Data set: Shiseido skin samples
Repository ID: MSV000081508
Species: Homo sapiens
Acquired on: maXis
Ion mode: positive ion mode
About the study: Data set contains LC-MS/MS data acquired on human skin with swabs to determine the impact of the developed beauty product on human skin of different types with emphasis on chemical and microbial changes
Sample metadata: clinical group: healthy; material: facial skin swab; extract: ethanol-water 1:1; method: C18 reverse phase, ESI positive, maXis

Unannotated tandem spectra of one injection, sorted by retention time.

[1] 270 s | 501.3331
#MZ;Height [%]
89.059;32
103.078;59
117.089;100
133.087;98
147.103;73
173.094;29
209.138;31
265.165;31
311.208;36
499.293;42

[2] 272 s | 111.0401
#MZ;Height [%]
74.975;21
79.018;38
87.002;59
88.022;91
89.024;49
91.028;26
97.029;61
98.025;30
100.011;31
100.030;100

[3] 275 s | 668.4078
#MZ;Height [%]
103.074;28
117.091;18
133.088;12
147.103;11
177.114;7
259.167;6
665.384;9
665.912;18
666.416;21
668.399;100

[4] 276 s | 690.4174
#MZ;Height [%]
103.074;100
117.092;22
131.071;19
133.088;37
147.103;77
161.122;29
267.197;24
283.185;18
687.926;84
688.390;20

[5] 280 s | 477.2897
#MZ;Height [%]
103.076;27
117.091;12
133.086;6
147.102;12
180.103;5
209.128;6
474.275;10
474.806;6
475.301;11
477.285;100

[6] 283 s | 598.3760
#MZ;Height [%]
89.061;17
103.076;100
117.091;60
124.081;10
131.106;12
133.087;39
147.101;68
161.120;31
177.112;35
221.140;17

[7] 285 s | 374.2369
#MZ;Height [%]
99.080;2
133.083;2
160.987;11
214.252;2
215.267;2
253.890;2
277.089;3
308.910;2
358.975;2
374.233;100

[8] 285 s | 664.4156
#MZ;Height [%]
101.065;30
103.074;100
117.091;43
133.088;52
147.101;80
161.118;43
177.110;28
191.124;22
224.130;22
352.254;62

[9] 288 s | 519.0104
#MZ;Height [%]
90.065;50
147.101;66
228.146;82
361.279;54
370.268;54
373.268;54
498.495;100
507.503;88
508.001;100
516.786;61

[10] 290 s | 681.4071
#MZ;Height [%]
102.067;4
191.125;6
461.788;5
558.793;3
560.742;4
631.265;5
637.407;3
678.735;3
679.405;10
681.411;100

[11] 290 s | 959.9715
#MZ;Height [%]
191.059;9
451.221;10
494.068;9
577.335;10
616.877;10
641.662;12
723.446;11
787.007;12
790.007;12
959.965;100

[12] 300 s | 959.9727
#MZ;Height [%]
229.925;10
297.935;8
426.300;9
525.219;11
566.945;9
604.638;15
713.941;9
835.489;8
957.976;26
959.963;100
